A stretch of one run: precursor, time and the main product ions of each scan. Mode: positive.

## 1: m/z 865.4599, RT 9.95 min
227.092 [43] 242.920 [41] 301.949 [42] 394.898 [44] 488.758 [43] 533.266 [77] 539.264 [45] 761.482 [1000] 762.484 [440] 763.484 [117] 764.492 [80] 796.226 [43] 797.460 [411] 798.455 [169] 799.454 [168] 800.454 [122] 809.405 [56] 819.446 [88] 820.434 [45] 821.430 [75] 822.443 [50] 865.458 [57]

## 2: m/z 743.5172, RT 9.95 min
107.055 [47] 129.995 [50] 163.108 [44] 226.949 [79] 275.198 [47] 285.240 [203] 286.245 [112] 321.163 [41] 397.195 [42] 413.657 [49] 414.232 [55] 469.913 [44] 497.016 [43] 535.296 [43] 558.841 [43] 559.438 [159] 560.445 [80] 561.447 [56] 572.169 [45] 656.644 [54] 741.478 [62] 743.508 [1000]

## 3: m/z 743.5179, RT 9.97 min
122.100 [418] 128.952 [353] 133.099 [394] 200.948 [377] 202.132 [418] 265.965 [336] 275.200 [615] 285.247 [361] 286.237 [369] 356.129 [369] 429.206 [353] 441.891 [435] 472.905 [336] 483.972 [336] 488.241 [443] 542.956 [353] 558.378 [459] 559.421 [1000] 561.432 [435] 677.370 [369] 693.494 [361] 727.498 [377]

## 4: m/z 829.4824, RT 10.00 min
121.076 [61] 134.998 [52] 205.140 [58] 259.080 [64] 295.063 [52] 327.099 [49] 337.136 [54] 337.176 [49] 474.812 [52] 480.235 [60] 522.594 [77] 606.297 [57] 610.917 [51] 719.554 [51] 737.891 [57] 761.480 [1000] 762.399 [54] 762.483 [426] 763.493 [157] 764.498 [73] 765.507 [53] 783.456 [105]

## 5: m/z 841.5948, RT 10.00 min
132.095 [270] 158.960 [345] 226.951 [1000] 256.996 [203] 261.054 [187] 280.896 [183] 285.237 [195] 362.921 [232] 415.281 [228] 500.834 [207] 507.398 [187] 559.432 [183] 566.895 [237] 589.280 [183] 703.867 [249] 761.466 [228] 796.470 [187] 811.488 [207] 837.507 [195] 838.878 [187] 839.548 [241] 840.070 [195]

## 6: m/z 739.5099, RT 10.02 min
108.083 [86] 145.106 [89] 149.092 [188] 161.128 [142] 163.107 [202] 170.944 [91] 226.947 [135] 239.179 [88] 275.197 [315] 285.242 [1000] 286.246 [113] 294.212 [111] 349.234 [365] 349.289 [156] 511.289 [92] 559.433 [828] 559.513 [88] 560.435 [233] 561.443 [89] 577.444 [519] 579.452 [102] 721.484 [88]

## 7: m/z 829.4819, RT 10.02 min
135.002 [67] 222.164 [67] 226.950 [70] 230.990 [70] 259.079 [88] 337.275 [76] 346.212 [66] 373.174 [72] 449.147 [72] 454.261 [79] 479.242 [70] 488.722 [66] 533.312 [81] 697.463 [75] 760.851 [67] 761.476 [1000] 762.485 [358] 763.487 [183] 783.457 [85] 784.443 [104] 818.511 [76] 829.489 [114]

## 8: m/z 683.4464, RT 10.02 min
141.108 [406] 183.130 [448] 226.951 [791] 232.065 [417] 266.280 [417] 288.918 [427] 294.948 [729] 343.200 [479] 344.256 [469] 379.091 [542] 387.195 [427] 425.278 [511] 430.907 [479] 492.398 [511] 511.946 [417] 548.745 [427] 597.324 [417] 613.337 [729] 614.350 [552] 618.509 [427] 623.343 [594] 681.384 [1000]

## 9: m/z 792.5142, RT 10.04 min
93.069 [60] 147.112 [71] 149.089 [61] 159.116 [68] 216.921 [65] 257.197 [66] 285.241 [197] 299.070 [67] 351.274 [62] 353.209 [66] 386.220 [88] 469.273 [102] 497.332 [86] 533.269 [217] 534.275 [66] 559.438 [238] 560.437 [118] 561.444 [68] 743.466 [89] 761.480 [1000] 762.483 [193] 790.571 [71]

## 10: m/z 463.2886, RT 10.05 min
171.059 [683] 226.948 [619] 233.033 [683] 242.274 [603] 294.944 [715] 326.855 [556] 336.920 [572] 390.208 [762] 393.223 [810] 404.722 [794] 422.958 [587] 455.683 [556] 460.288 [889] 461.065 [794] 461.163 [1000] 461.762 [683]

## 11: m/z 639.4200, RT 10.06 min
129.987 [815] 158.958 [1000] 170.110 [852] 184.103 [870] 187.097 [963] 216.920 [759] 228.940 [703] 242.919 [759] 266.251 [778] 283.272 [833] 326.268 [926] 369.082 [870] 385.383 [815] 419.224 [796] 432.913 [926] 505.857 [759] 531.621 [722] 543.314 [703] 566.862 [778] 572.477 [741] 621.451 [741] 632.449 [926]

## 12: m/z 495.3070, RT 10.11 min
141.165 [94] 215.145 [107] 226.951 [1000] 227.125 [94] 232.129 [103] 270.314 [100] 286.306 [139] 288.917 [209] 294.940 [143] 345.905 [96] 362.923 [156] 365.688 [98] 440.872 [103] 443.907 [98] 463.285 [109] 465.783 [135] 475.359 [120] 490.369 [98] 492.545 [280] 492.836 [100] 493.307 [169] 493.553 [256]

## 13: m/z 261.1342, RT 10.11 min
91.125 [48] 155.075 [46] 180.941 [50] 221.112 [55] 259.077 [49] 259.111 [57] 259.207 [79] 259.281 [91] 261.130 [1000]

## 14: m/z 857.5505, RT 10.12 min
226.949 [80] 230.059 [92] 258.165 [83] 268.977 [82] 317.907 [83] 349.244 [82] 465.281 [90] 466.530 [312] 467.529 [167] 495.289 [113] 522.586 [136] 579.313 [144] 580.310 [113] 646.817 [103] 759.455 [96] 787.528 [131] 788.528 [85] 854.603 [92] 855.402 [87] 855.495 [96] 855.586 [101] 857.539 [1000]

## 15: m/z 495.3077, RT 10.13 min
226.950 [24] 362.924 [6] 414.266 [7] 474.320 [7] 492.553 [7] 493.227 [6] 493.554 [9] 495.300 [1000]

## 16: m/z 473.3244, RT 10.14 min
147.122 [81] 171.064 [71] 174.034 [73] 201.948 [66] 221.133 [129] 229.106 [86] 249.067 [687] 305.129 [524] 306.126 [71] 307.136 [79] 336.931 [73] 355.262 [90] 361.193 [684] 362.194 [253] 407.281 [76] 413.266 [155] 417.253 [1000] 418.258 [337] 419.263 [124] 441.256 [87] 471.116 [95] 471.264 [81]

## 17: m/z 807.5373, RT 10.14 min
107.086 [101] 129.985 [94] 158.962 [163] 195.136 [105] 226.949 [328] 235.934 [103] 301.139 [193] 302.135 [139] 361.189 [154] 413.265 [1000] 414.267 [472] 415.269 [127] 474.328 [124] 523.280 [105] 551.277 [109] 579.312 [133] 625.380 [135] 721.407 [127] 722.452 [95] 804.534 [122] 805.484 [129] 805.528 [159]

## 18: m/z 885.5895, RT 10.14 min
195.139 [33] 226.947 [81] 270.984 [40] 288.185 [33] 301.144 [42] 387.234 [33] 388.856 [55] 410.463 [106] 411.479 [45] 412.475 [33] 413.265 [295] 414.271 [193] 415.282 [51] 473.321 [31] 494.564 [125] 495.297 [1000] 495.561 [105] 496.301 [375] 497.300 [134] 498.313 [36] 816.512 [43] 885.581 [127]

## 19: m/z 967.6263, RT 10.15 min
174.941 [53] 189.785 [68] 226.951 [66] 245.049 [60] 288.923 [79] 355.082 [52] 370.219 [54] 430.309 [64] 436.499 [57] 492.543 [57] 494.564 [459] 495.297 [1000] 495.566 [263] 496.301 [353] 496.568 [70] 497.297 [69] 498.888 [100] 692.757 [53] 694.817 [53] 838.857 [57] 873.565 [55] 964.892 [55]

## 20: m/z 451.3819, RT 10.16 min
171.111 [306] 283.042 [275] 311.176 [225] 323.138 [219] 386.271 [231] 393.234 [375] 394.209 [263] 406.374 [231] 413.264 [1000] 414.262 [444] 449.189 [338] 449.337 [244]

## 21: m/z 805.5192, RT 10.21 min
123.046 [354] 158.961 [617] 226.950 [511] 257.839 [451] 341.073 [384] 362.927 [489] 365.228 [384] 400.805 [354] 436.167 [399] 465.234 [384] 466.531 [459] 467.540 [549] 469.294 [639] 537.917 [414] 549.263 [843] 550.279 [549] 583.777 [436] 737.482 [481] 802.531 [481] 803.471 [436] 803.525 [1000] 803.590 [376]

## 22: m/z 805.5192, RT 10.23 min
131.054 [116] 132.093 [90] 177.110 [82] 226.950 [109] 239.051 [99] 243.087 [94] 265.967 [82] 383.169 [101] 430.913 [90] 436.949 [92] 446.373 [86] 469.322 [84] 522.581 [96] 549.270 [88] 562.881 [86] 681.457 [88] 763.501 [118] 764.507 [169] 801.484 [191] 802.485 [212] 803.476 [232] 805.508 [1000]

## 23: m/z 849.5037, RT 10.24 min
135.114 [92] 177.107 [117] 226.950 [375] 256.095 [107] 301.206 [94] 315.191 [113] 389.911 [111] 427.210 [100] 436.238 [98] 521.297 [121] 522.581 [100] 533.258 [133] 571.275 [107] 643.128 [158] 702.647 [96] 813.515 [1000] 814.516 [856] 815.521 [394] 839.626 [100] 845.651 [102] 847.541 [213] 849.491 [590]

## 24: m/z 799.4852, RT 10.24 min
156.113 [54] 158.966 [64] 226.950 [172] 281.180 [55] 285.247 [87] 299.216 [55] 316.164 [58] 317.195 [61] 320.868 [55] 362.918 [61] 430.912 [75] 480.261 [69] 498.897 [72] 535.292 [120] 537.288 [66] 761.470 [87] 763.498 [1000] 764.501 [422] 765.500 [201] 796.542 [58] 797.553 [57] 799.474 [849]

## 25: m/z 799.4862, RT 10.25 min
158.962 [55] 181.153 [37] 191.137 [39] 226.947 [71] 285.241 [49] 308.217 [38] 362.940 [44] 442.303 [48] 469.279 [87] 498.901 [47] 500.332 [41] 524.823 [46] 535.284 [155] 562.441 [39] 580.459 [37] 745.492 [60] 752.498 [39] 761.487 [42] 763.498 [1000] 764.502 [551] 765.507 [192] 797.457 [56]

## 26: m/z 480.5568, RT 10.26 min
149.026 [22] 181.124 [30] 187.035 [25] 228.267 [28] 232.141 [28] 233.915 [26] 254.277 [23] 256.292 [25] 258.274 [24] 275.149 [26] 279.198 [28] 283.159 [30] 285.798 [26] 292.152 [29] 329.130 [23] 368.147 [27] 442.285 [26] 447.774 [24] 474.289 [25] 477.280 [30] 478.229 [96] 480.550 [1000]

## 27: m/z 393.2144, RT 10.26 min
149.018 [88] 151.029 [77] 173.075 [48] 174.111 [55] 213.113 [48] 222.022 [51] 226.955 [122] 261.132 [51] 302.149 [79] 327.198 [55] 341.764 [57] 391.320 [65] 393.209 [1000]

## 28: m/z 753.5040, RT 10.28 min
166.164 [421] 226.955 [1000] 230.144 [383] 236.060 [383] 307.228 [402] 337.140 [421] 347.792 [467] 401.934 [467] 427.275 [682] 439.273 [402] 446.882 [477] 550.740 [486] 623.379 [654] 641.937 [449] 683.426 [477] 687.524 [467] 702.879 [393] 708.435 [411] 709.503 [589] 711.393 [411] 749.539 [411] 751.512 [692]

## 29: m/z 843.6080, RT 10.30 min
155.102 [288] 158.962 [293] 164.146 [310] 226.950 [549] 231.144 [342] 270.988 [261] 285.259 [299] 368.777 [272] 427.270 [261] 430.914 [424] 522.589 [407] 525.742 [266] 531.415 [299] 566.899 [386] 579.483 [282] 641.149 [261] 703.885 [310] 710.810 [282] 803.051 [277] 813.516 [587] 840.560 [299] 841.577 [1000]

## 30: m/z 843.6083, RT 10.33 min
158.959 [353] 205.120 [284] 215.098 [265] 223.150 [216] 226.949 [299] 244.918 [216] 317.219 [225] 362.910 [216] 430.913 [274] 505.862 [240] 522.604 [338] 522.679 [235] 574.465 [240] 627.429 [284] 627.923 [289] 703.850 [250] 771.481 [235] 772.491 [338] 804.021 [240] 826.674 [216] 841.572 [1000] 841.672 [294]

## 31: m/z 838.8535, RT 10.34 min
158.015 [214] 158.965 [322] 193.128 [222] 201.199 [214] 226.949 [1000] 227.950 [171] 242.919 [198] 268.963 [179] 294.936 [266] 329.068 [179] 333.815 [175] 430.910 [492] 482.270 [194] 499.894 [171] 566.883 [357] 615.921 [202] 634.857 [294] 639.406 [171] 702.871 [322] 742.510 [187] 747.552 [182] 768.859 [187]

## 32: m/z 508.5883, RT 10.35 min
165.132 [504] 176.998 [405] 226.946 [586] 256.305 [513] 270.318 [387] 284.298 [360] 314.177 [468] 317.751 [396] 327.211 [387] 378.193 [396] 421.224 [441] 437.231 [378] 454.490 [396] 463.252 [360] 473.248 [378] 487.182 [441] 489.470 [396] 492.084 [396] 492.544 [378] 505.562 [441] 506.577 [1000] 507.040 [369]

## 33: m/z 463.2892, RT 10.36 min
144.074 [302] 158.963 [324] 184.885 [281] 187.001 [302] 195.097 [396] 207.994 [288] 227.194 [302] 242.280 [345] 287.145 [367] 308.890 [302] 325.066 [317] 330.912 [331] 349.906 [302] 360.318 [295] 385.133 [410] 389.230 [439] 393.217 [302] 394.213 [302] 406.229 [281] 460.343 [367] 461.277 [317] 463.282 [1000]

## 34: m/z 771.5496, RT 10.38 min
98.917 [99] 148.113 [97] 226.949 [1000] 352.147 [95] 362.922 [210] 403.079 [90] 430.911 [429] 498.903 [386] 499.895 [172] 501.235 [103] 566.885 [351] 634.785 [94] 634.870 [191] 667.911 [95] 701.396 [183] 705.485 [92] 723.499 [92] 727.290 [95] 767.509 [227] 767.556 [92] 768.512 [176] 769.515 [500]

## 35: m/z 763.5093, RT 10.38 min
193.151 [375] 226.951 [600] 283.249 [408] 284.272 [367] 292.975 [392] 293.299 [425] 351.255 [450] 362.927 [592] 383.311 [417] 430.918 [358] 431.271 [491] 467.257 [575] 477.301 [383] 479.259 [566] 535.289 [1000] 536.290 [575] 537.281 [375] 538.315 [358] 555.349 [383] 587.453 [425] 642.414 [433] 759.439 [542]

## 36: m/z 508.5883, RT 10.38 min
108.077 [439] 134.106 [520] 159.968 [388] 184.879 [500] 284.329 [591] 306.890 [867] 308.891 [408] 323.850 [418] 327.195 [571] 337.352 [408] 347.784 [418] 371.158 [479] 373.712 [469] 381.181 [469] 393.913 [408] 398.250 [398] 414.750 [490] 437.231 [1000] 445.972 [398] 475.810 [418] 493.696 [439] 505.799 [418]

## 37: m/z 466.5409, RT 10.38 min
156.070 [62] 184.887 [74] 191.002 [52] 226.956 [68] 249.122 [46] 250.248 [48] 265.960 [88] 271.155 [60] 329.061 [49] 332.826 [92] 334.812 [61] 356.279 [47] 399.319 [53] 400.816 [54] 414.803 [48] 427.287 [54] 447.390 [46] 463.779 [61] 464.225 [52] 464.299 [124] 464.499 [44] 466.534 [1000]

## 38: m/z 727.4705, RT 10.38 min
158.965 [553] 184.087 [605] 203.118 [566] 227.950 [632] 253.872 [539] 275.178 [645] 279.174 [539] 285.236 [579] 313.272 [592] 321.877 [605] 338.354 [632] 375.345 [605] 391.306 [579] 524.814 [1000] 591.375 [592] 594.918 [829] 660.816 [763] 679.332 [592] 685.430 [895] 725.337 [618] 725.441 [803] 725.481 [605]

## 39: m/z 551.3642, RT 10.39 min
71.963 [561] 135.987 [589] 158.960 [548] 203.138 [561] 240.061 [657] 254.294 [534] 282.312 [753] 291.152 [671] 299.342 [644] 368.143 [589] 429.260 [534] 455.327 [698] 466.224 [548] 467.197 [630] 474.474 [548] 478.880 [602] 480.999 [548] 481.256 [767] 504.229 [548] 519.313 [712] 532.468 [1000] 548.835 [561]

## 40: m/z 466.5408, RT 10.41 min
158.961 [337] 170.968 [478] 199.093 [402] 219.102 [456] 226.945 [913] 254.288 [380] 265.961 [728] 279.118 [500] 285.852 [380] 383.172 [554] 399.213 [380] 420.270 [402] 427.277 [880] 429.038 [435] 463.204 [391] 463.291 [707] 463.343 [456] 463.779 [935] 464.277 [967] 464.311 [1000] 464.431 [424] 464.513 [576]

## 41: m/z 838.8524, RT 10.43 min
95.085 [150] 226.949 [715] 265.956 [144] 335.301 [232] 337.268 [147] 360.330 [147] 362.929 [328] 430.914 [390] 498.894 [208] 565.964 [164] 566.890 [689] 634.869 [205] 702.870 [191] 731.553 [208] 770.845 [238] 771.542 [1000] 772.545 [279] 773.540 [188] 822.612 [334] 823.611 [317] 832.736 [158] 836.563 [194]

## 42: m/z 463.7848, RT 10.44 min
135.005 [223] 144.077 [306] 158.963 [228] 194.934 [264] 200.112 [275] 214.256 [181] 226.955 [332] 256.966 [233] 257.281 [223] 274.997 [202] 275.152 [269] 287.142 [249] 315.178 [207] 362.919 [197] 367.193 [202] 373.231 [264] 383.161 [254] 395.215 [202] 427.289 [207] 461.208 [311] 461.334 [218] 463.781 [1000]

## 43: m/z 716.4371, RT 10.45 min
129.981 [175] 158.969 [193] 164.075 [168] 226.954 [1000] 243.937 [186] 338.227 [179] 362.930 [223] 378.902 [179] 401.934 [190] 442.864 [296] 444.869 [237] 447.903 [234] 503.900 [172] 532.867 [193] 581.659 [186] 582.858 [172] 584.773 [179] 649.468 [193] 666.910 [208] 669.848 [197] 713.447 [212] 714.747 [182]

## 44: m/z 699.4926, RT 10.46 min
147.059 [351] 158.963 [514] 164.075 [318] 165.073 [338] 184.885 [385] 190.183 [338] 226.951 [1000] 265.958 [608] 270.330 [318] 270.975 [331] 310.885 [345] 319.184 [615] 329.242 [365] 362.926 [426] 430.918 [1000] 467.331 [399] 474.753 [331] 480.555 [358] 487.307 [331] 498.907 [365] 566.885 [365] 697.445 [372]

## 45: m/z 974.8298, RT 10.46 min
129.988 [93] 204.138 [97] 226.950 [251] 228.962 [99] 279.125 [99] 362.927 [148] 384.096 [93] 430.916 [347] 480.552 [120] 481.558 [133] 522.294 [95] 522.596 [1000] 523.597 [393] 524.600 [159] 557.534 [114] 562.361 [104] 566.219 [102] 770.877 [104] 812.851 [112] 838.835 [214] 906.823 [161] 939.279 [99]

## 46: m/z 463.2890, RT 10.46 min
135.040 [667] 178.905 [699] 226.946 [587] 240.904 [571] 256.953 [778] 287.206 [603] 297.154 [1000] 309.157 [603] 350.332 [746] 364.392 [699] 376.188 [683] 389.199 [778] 393.204 [587] 412.226 [699] 433.254 [603] 460.165 [651] 460.301 [651] 461.357 [635] 461.492 [540]

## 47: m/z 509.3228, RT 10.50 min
203.172 [106] 230.011 [125] 243.118 [153] 256.269 [117] 257.308 [120] 270.308 [104] 284.319 [117] 297.147 [122] 308.888 [114] 322.348 [127] 323.274 [133] 418.256 [114] 424.155 [106] 437.236 [146] 445.402 [138] 446.049 [120] 453.283 [122] 502.052 [106] 506.279 [127] 507.328 [1000] 507.561 [211] 507.805 [514]

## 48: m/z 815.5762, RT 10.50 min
161.133 [308] 163.097 [278] 175.105 [260] 226.951 [1000] 268.974 [272] 313.269 [290] 329.235 [237] 336.925 [278] 430.917 [243] 441.303 [302] 442.864 [266] 478.237 [249] 522.587 [237] 546.130 [237] 608.877 [361] 634.881 [237] 661.775 [272] 769.546 [284] 775.481 [237] 776.490 [260] 813.547 [834] 813.782 [272]

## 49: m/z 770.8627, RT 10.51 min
108.077 [165] 133.088 [182] 158.966 [162] 161.131 [168] 226.951 [1000] 259.219 [182] 265.961 [158] 310.026 [165] 362.924 [251] 430.917 [574] 443.321 [192] 463.060 [162] 498.902 [192] 566.894 [292] 567.897 [158] 631.491 [172] 634.874 [539] 680.611 [189] 702.861 [258] 767.541 [192] 768.454 [309] 768.524 [227]

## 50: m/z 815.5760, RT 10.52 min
158.970 [357] 199.169 [294] 213.164 [315] 226.946 [1000] 282.884 [294] 318.880 [308] 321.869 [322] 359.283 [294] 375.946 [301] 439.326 [357] 459.856 [301] 498.900 [329] 515.889 [301] 677.321 [343] 712.476 [308] 751.469 [336] 758.508 [301] 759.198 [336] 762.833 [343] 812.532 [308] 812.578 [552] 813.547 [406]

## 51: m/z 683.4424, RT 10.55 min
63.096 [76] 177.085 [74] 201.951 [84] 216.060 [72] 272.145 [77] 293.210 [85] 329.169 [77] 343.219 [87] 374.933 [69] 533.073 [82] 577.331 [71] 613.331 [133] 614.342 [66] 637.912 [71] 643.288 [71] 663.418 [72] 664.446 [68] 679.535 [79] 680.460 [87] 681.408 [145] 681.897 [71] 683.435 [1000]

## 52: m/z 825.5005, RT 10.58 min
135.003 [75] 158.961 [69] 226.954 [146] 233.192 [60] 270.972 [61] 313.281 [67] 323.110 [61] 461.058 [63] 469.305 [67] 482.546 [76] 533.265 [71] 535.295 [60] 755.456 [76] 772.494 [76] 789.514 [1000] 790.515 [459] 791.516 [133] 792.531 [76] 802.563 [61] 803.854 [69] 811.542 [76] 825.495 [717]

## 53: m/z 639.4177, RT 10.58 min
119.054 [98] 160.962 [90] 187.149 [86] 240.908 [90] 270.190 [90] 294.890 [90] 310.327 [94] 340.159 [102] 340.346 [104] 362.929 [171] 364.928 [88] 371.171 [118] 401.080 [90] 470.931 [112] 504.119 [86] 569.312 [214] 571.323 [102] 611.397 [90] 632.913 [88] 637.369 [129] 637.658 [92] 639.409 [1000]

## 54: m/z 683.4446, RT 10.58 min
108.079 [293] 200.952 [320] 226.947 [578] 306.894 [293] 320.871 [395] 340.358 [646] 341.365 [701] 425.513 [347] 443.946 [381] 448.124 [313] 479.243 [313] 515.236 [333] 544.472 [313] 546.433 [354] 597.320 [354] 613.340 [1000] 614.345 [503] 636.945 [306] 652.388 [327] 679.547 [306] 681.383 [401] 681.449 [306]

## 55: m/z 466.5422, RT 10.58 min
123.097 [83] 129.984 [79] 187.092 [81] 211.092 [89] 213.767 [83] 221.219 [79] 254.289 [76] 270.242 [74] 270.327 [109] 273.142 [102] 301.171 [78] 361.843 [89] 386.221 [87] 397.307 [76] 398.243 [87] 398.275 [83] 463.275 [170] 463.304 [234] 463.783 [199] 464.295 [103] 464.797 [133] 466.537 [1000]

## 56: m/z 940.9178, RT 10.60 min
158.963 [57] 226.953 [115] 256.971 [34] 362.918 [48] 430.905 [33] 440.334 [34] 441.293 [31] 446.298 [30] 480.565 [31] 481.289 [34] 492.183 [32] 494.564 [51] 495.585 [35] 508.581 [36] 522.597 [1000] 522.764 [31] 523.600 [262] 524.602 [96] 560.518 [36] 702.895 [32] 818.736 [32] 878.522 [31]

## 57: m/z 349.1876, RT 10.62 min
184.886 [60] 184.972 [65] 216.925 [78] 295.041 [62] 311.127 [40] 346.321 [67] 347.133 [65] 347.172 [80] 347.258 [52] 349.185 [1000]

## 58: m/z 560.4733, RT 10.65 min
122.097 [598] 186.964 [517] 187.144 [517] 211.208 [517] 218.922 [448] 226.952 [529] 270.147 [598] 294.952 [437] 299.251 [598] 330.848 [437] 354.978 [471] 426.035 [540] 427.276 [713] 435.248 [517] 514.198 [483] 517.547 [448] 527.346 [552] 535.274 [471] 540.425 [448] 542.440 [460] 557.516 [828] 558.563 [1000]

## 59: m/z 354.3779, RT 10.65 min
137.129 [142] 196.206 [163] 216.058 [163] 216.919 [176] 220.932 [119] 226.955 [139] 262.118 [125] 270.861 [119] 284.292 [1000] 285.294 [417] 286.300 [142] 312.329 [153] 314.182 [136] 337.346 [122]

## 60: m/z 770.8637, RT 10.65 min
158.966 [300] 184.888 [219] 209.131 [174] 226.951 [1000] 239.079 [171] 241.041 [228] 345.232 [156] 354.400 [144] 362.866 [156] 362.924 [240] 363.929 [147] 375.227 [141] 388.270 [186] 419.237 [174] 430.917 [357] 498.902 [369] 499.900 [288] 566.886 [240] 634.879 [189] 766.547 [180] 767.518 [228] 768.526 [198]

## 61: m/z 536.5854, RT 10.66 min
107.072 [96] 122.097 [189] 129.989 [168] 159.109 [102] 218.057 [96] 236.241 [108] 252.266 [123] 264.266 [830] 265.268 [130] 266.275 [104] 281.044 [121] 285.294 [96] 285.351 [108] 451.814 [113] 494.540 [108] 502.463 [130] 507.306 [121] 520.473 [1000] 521.253 [106] 521.472 [223] 534.335 [96] 536.578 [658]

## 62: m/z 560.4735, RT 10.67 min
108.077 [199] 139.141 [213] 158.958 [218] 184.897 [294] 186.083 [194] 226.952 [223] 239.152 [209] 263.146 [218] 289.074 [228] 304.905 [194] 343.038 [242] 364.155 [275] 411.264 [360] 474.240 [190] 527.290 [209] 535.311 [265] 547.327 [256] 557.333 [228] 557.429 [317] 558.304 [199] 558.553 [1000] 558.647 [218]

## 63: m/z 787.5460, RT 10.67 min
200.954 [250] 226.951 [1000] 252.210 [245] 257.833 [255] 304.989 [219] 306.897 [281] 362.928 [352] 365.129 [250] 376.214 [235] 380.883 [250] 387.207 [214] 403.259 [265] 430.914 [383] 444.854 [255] 482.795 [240] 483.106 [245] 515.397 [214] 522.600 [347] 583.882 [337] 740.500 [230] 769.533 [230] 785.501 [378]

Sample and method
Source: Cyanobacteria
Instrument: maXis
Preparation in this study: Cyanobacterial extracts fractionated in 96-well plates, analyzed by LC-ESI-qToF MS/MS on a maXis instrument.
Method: LC-ESI-qToF MS/MS, maXis
Data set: Cyanobacteria
